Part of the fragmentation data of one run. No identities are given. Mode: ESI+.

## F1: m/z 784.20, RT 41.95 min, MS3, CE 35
271.4384 9
311.5194 7
382.1747 23
400.1423 20
476.4384 16
511.2832 36
512.5043 10
529.2430 53
565.1088 6
672.3812 21
701.5023 9
702.4742 7
707.4559 20
725.3882 33
729.6015 100
730.6166 8
733.7968 9
735.3413 10
757.6550 10
761.4360 16
766.2944 22
775.1390 79

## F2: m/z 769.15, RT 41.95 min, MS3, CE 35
279.8712 4
325.3788 4
370.1813 31
405.1920 9
476.2008 7
482.4169 6
499.3605 96
500.1371 5
556.4022 3
596.2883 4
600.2996 7
601.1175 29
609.6115 20
638.4054 13
672.4255 38
695.1558 45
721.5140 4
722.3742 4
729.6241 100
730.4714 18
745.9441 9
760.6185 52

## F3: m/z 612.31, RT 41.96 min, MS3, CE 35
291.2539 4
348.3327 9
400.1276 3
412.2435 4
430.2995 8
448.2202 10
450.4897 4
451.3340 13
468.3511 7
534.3764 8
546.2580 61
558.3726 16
576.2928 100
594.3234 19

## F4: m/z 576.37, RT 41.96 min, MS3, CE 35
177.0902 15
180.0360 9
182.3833 7
204.0695 32
261.3328 7
272.8922 7
277.0821 9
291.1853 9
303.2536 8
312.1384 6
329.3350 5
331.1925 9
343.0725 11
373.2136 70
382.3298 10
386.9348 7
400.3457 60
411.0201 6
412.3253 55
430.4250 30
451.3790 100
558.4268 53

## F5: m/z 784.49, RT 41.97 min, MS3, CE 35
382.3181 25
400.1686 12
466.2154 13
477.3576 10
511.2919 52
512.4043 19
529.2978 41
530.4212 37
624.2980 12
625.0997 11
644.3699 10
653.3704 14
672.5179 15
702.7624 15
725.4011 23
726.3798 14
729.5616 62
730.5233 49
735.7370 16
755.0121 9
766.6322 26
775.4603 100

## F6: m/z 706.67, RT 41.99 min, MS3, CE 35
410.2577 15
458.5129 12
476.1801 13
494.2094 15
594.0794 19
595.4579 19
605.2028 15
613.4059 32
614.1232 15
625.3607 18
633.6620 26
642.3824 33
643.0591 31
649.0810 10
651.2286 15
652.3757 32
657.9897 13
663.0053 35
689.1507 32
690.0782 22
697.5311 100
698.4874 35

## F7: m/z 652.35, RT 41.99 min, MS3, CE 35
265.9398 37
267.3523 14
320.5608 6
351.2637 7
394.2680 23
476.4465 48
493.2299 26
499.2236 25
515.5576 24
520.5558 8
525.0058 100
543.1322 47
544.3693 18
565.5516 29
584.8895 20
602.4351 33
609.3958 29
613.5528 45
614.4792 30
619.2299 42
640.1813 83

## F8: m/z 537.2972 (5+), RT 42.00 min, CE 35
442.7662 28
443.7430 55
444.5460 31
479.3512 75
490.8107 40
500.5047 33
503.3298 100
528.5166 35
562.2309 44
570.2170 28
594.6434 53
600.3860 100
601.1170 31
607.6480 28
632.3046 34
684.0241 38
771.3933 31
798.3033 29
807.4493 28
863.7737 83
1955.3547 53
1974.1643 47

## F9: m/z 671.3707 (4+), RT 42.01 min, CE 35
471.4009 12
503.3917 80
504.3998 21
616.4000 47
617.3822 14
638.2947 12
657.0389 14
727.9828 15
772.4901 13
807.2795 14
843.0862 24
863.6096 29
886.5864 16
899.8952 18
984.5826 65
985.2115 93
1034.1399 77
1034.8496 100
1326.6876 31
1966.2301 14
1990.8097 24
1999.9779 99

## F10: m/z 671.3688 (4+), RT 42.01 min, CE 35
503.3373 68
504.4409 18
598.4504 12
616.4116 36
617.4400 10
689.9818 10
727.9505 10
843.4529 15
863.8705 22
886.5378 11
928.1000 10
975.8586 10
984.9457 94
985.7026 25
1025.4548 10
1034.3647 100
1035.3018 38
1090.9631 10
1326.7583 18
1327.6615 13
1874.9044 31
1977.8971 9

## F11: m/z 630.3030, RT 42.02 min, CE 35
451.4586 4
546.3454 17
576.2856 37
594.1778 10
612.3134 100
616.7205 3

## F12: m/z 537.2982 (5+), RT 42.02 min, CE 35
442.9238 29
443.7684 66
479.3234 87
490.8513 41
500.4470 46
503.2899 64
562.1455 33
594.7371 48
600.5593 100
616.4907 29
632.1711 33
638.2640 34
771.4456 41
807.0920 32
863.7031 31
1947.7312 71
1965.5203 62
1967.2848 64
1970.8995 29
1974.0292 50
1978.6107 31
1995.8165 35

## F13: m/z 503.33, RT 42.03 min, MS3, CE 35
234.8890 47
236.0255 26
251.2007 4
269.1688 100
348.1575 39
349.0963 6
366.2464 4
406.3591 42
416.6174 14
443.4063 22
457.3462 13
458.1222 12
485.4260 42
486.2383 35

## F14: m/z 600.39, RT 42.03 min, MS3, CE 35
181.1422 6
251.1670 12
269.0874 8
311.9229 15
402.2345 7
406.4506 14
441.2474 4
479.3877 22
485.3582 35
496.5897 9
501.4782 6
503.0195 100
503.6584 40
504.4538 11
515.2054 25
541.7787 7
542.9061 20
569.7176 41
578.4722 26
579.6249 32
585.4327 19
587.6501 28

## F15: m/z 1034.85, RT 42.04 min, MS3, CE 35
513.4098 23
696.4982 29
723.7839 26
741.5785 100
742.3315 34
771.4816 41
834.3975 22
854.3110 62
886.6102 19
899.2737 16
927.3287 18
962.1072 26
964.2996 16
967.5278 20
978.8456 24
999.3833 46
1000.6603 63
1011.7051 17
1014.3533 20
1016.4572 94
1025.6405 39
1027.2542 29

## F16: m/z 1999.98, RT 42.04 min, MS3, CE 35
1801.4321 10
1811.7473 10
1834.8262 6
1888.0337 5
1904.4966 8
1916.2100 16
1921.9392 44
1934.0281 14
1947.6394 14
1951.1577 5
1954.4248 4
1959.3706 14
1960.6086 28
1963.2578 53
1976.7273 4
1978.1736 30
1982.4138 4
1983.4460 100
1989.4075 45
1991.4934 5
1994.3418 10
1999.9644 20

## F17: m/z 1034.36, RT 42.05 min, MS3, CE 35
327.9311 23
631.2341 14
705.8569 16
723.5354 16
741.4559 100
742.5367 29
771.0826 27
780.1280 23
836.7455 29
854.7731 38
864.1050 49
883.5718 32
889.5692 37
911.5450 15
942.7562 21
955.6433 14
967.7189 44
968.6207 40
1002.5999 30
1016.0255 64
1016.7559 41
1020.0005 19

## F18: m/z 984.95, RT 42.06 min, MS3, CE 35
624.3972 33
642.4656 100
662.1717 10
689.5292 27
691.4524 16
737.6805 11
755.4243 71
815.3267 17
868.2722 25
872.1819 10
883.9452 25
884.7407 23
885.4711 17
890.4447 17
910.5437 23
914.5273 14
918.9167 11
919.6947 10
962.8605 25
967.0629 47
970.7516 31
976.3881 14

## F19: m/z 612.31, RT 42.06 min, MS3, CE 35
177.0983 6
291.3602 10
348.0679 9
349.3085 4
358.2993 4
367.4165 5
369.3525 4
370.3300 5
400.1224 12
411.2094 4
430.3579 13
448.3360 14
450.0651 6
451.1860 28
518.3362 5
522.4327 7
534.3544 7
546.3934 60
558.3600 14
576.3825 100
581.8507 4
594.4051 23

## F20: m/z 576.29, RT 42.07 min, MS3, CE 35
179.9484 11
197.1180 9
204.1543 26
234.0865 7
248.0969 22
261.1918 41
273.1266 22
277.2636 9
291.2791 32
303.0812 13
329.1918 43
373.2971 90
382.3868 9
391.2352 29
400.1180 91
411.1638 21
412.6663 22
430.3917 62
451.3360 100
488.7436 7
558.4229 93

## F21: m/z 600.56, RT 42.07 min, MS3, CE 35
185.3219 4
248.5193 5
268.7863 8
312.0836 4
400.2574 4
406.4037 17
415.4973 16
419.5015 6
443.5349 26
471.4866 6
479.7281 32
486.5123 5
500.3931 12
503.3358 100
510.4955 10
533.5753 7
570.1729 21
578.2849 34
583.6324 22
585.5748 28
587.9171 45
588.9429 6

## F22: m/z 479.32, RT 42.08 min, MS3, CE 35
229.2096 35
271.7085 7
273.2993 22
314.0959 61
342.2872 100
343.3981 54
347.5359 29
410.1396 61
411.2278 13
415.2920 31
415.9622 57
427.3229 22
437.5117 43
443.8048 22
455.2974 100
456.3104 26
461.7004 26
462.4365 5
465.6593 51

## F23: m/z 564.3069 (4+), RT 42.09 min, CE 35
228.0635 9
327.0864 8
426.3174 17
496.0216 6
529.6366 13
555.6753 9
593.9135 6
637.7441 38
643.7471 100
658.1703 18
669.4119 6
670.6944 45
676.7120 96
693.4854 28
694.1168 28
742.9113 11
743.6705 13
793.4205 9
794.0750 8
1911.0603 10
1933.4203 5
1968.3401 7

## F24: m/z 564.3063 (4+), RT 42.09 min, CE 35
228.1189 8
327.1813 11
426.3101 16
529.5566 9
538.4357 7
593.9334 9
637.6993 42
643.6318 98
658.1182 22
669.3677 8
670.5997 48
676.6340 100
693.4538 42
694.0695 24
742.9175 14
743.5756 10
793.7474 17
1874.0247 6
1920.8337 10
1948.4241 10
1983.9469 16
1996.0164 7

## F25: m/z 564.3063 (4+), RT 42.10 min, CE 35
228.0170 8
327.1981 8
426.2966 12
529.5405 6
538.3305 5
555.8206 6
593.9846 7
637.7890 31
643.8010 100
658.1769 15
669.3664 5
670.8045 38
676.7750 88
693.7692 49
694.6767 8
742.9438 9
743.5604 11
793.7608 17
794.6713 5
1919.6656 5
1972.0795 9
1993.3367 11

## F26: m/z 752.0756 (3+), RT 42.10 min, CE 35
327.2196 8
643.7460 4
676.7024 9
713.5714 3
725.3399 6
738.3623 3
964.5412 100
965.1786 95
1014.2851 70
1015.1429 4
1867.5779 7
1935.1598 3
1938.0209 3
1963.6882 3
1965.3455 11
1966.0919 4
1973.3640 5
1980.0341 3
1989.5072 3
1995.7664 13

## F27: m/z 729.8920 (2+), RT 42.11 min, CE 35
275.1515 6
292.1380 13
410.2993 10
421.1871 26
476.5022 11
520.1443 8
584.2900 10
617.2461 13
672.5140 23
711.3870 11
712.4584 24
713.4168 11
787.3963 16
842.4897 30
983.5650 13
1038.6211 100
1039.7111 24
1139.6858 13
1140.8870 6
1167.6989 34
1168.7649 11
1196.5874 6

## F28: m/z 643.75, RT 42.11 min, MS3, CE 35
212.0320 17
343.2005 14
348.1176 22
423.2122 13
426.3340 21
429.1921 22
437.8636 51
457.2710 23
478.2798 17
484.1371 16
501.8943 22
525.5087 26
543.1257 22
558.4465 20
595.0710 16
596.5409 43
601.3638 34
613.5046 27
614.3943 20
627.3560 24
629.1399 48
631.4869 100

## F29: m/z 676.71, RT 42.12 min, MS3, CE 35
637.4825 15
643.6224 100
644.9509 8

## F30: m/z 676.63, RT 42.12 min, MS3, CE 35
637.5995 7
643.6535 100

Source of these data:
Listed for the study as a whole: food metagenome, blank sample
Acquired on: LTQ-FT (Thermo Fisher Scientific)
Run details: organism: food metagenome; food: Bread
Project: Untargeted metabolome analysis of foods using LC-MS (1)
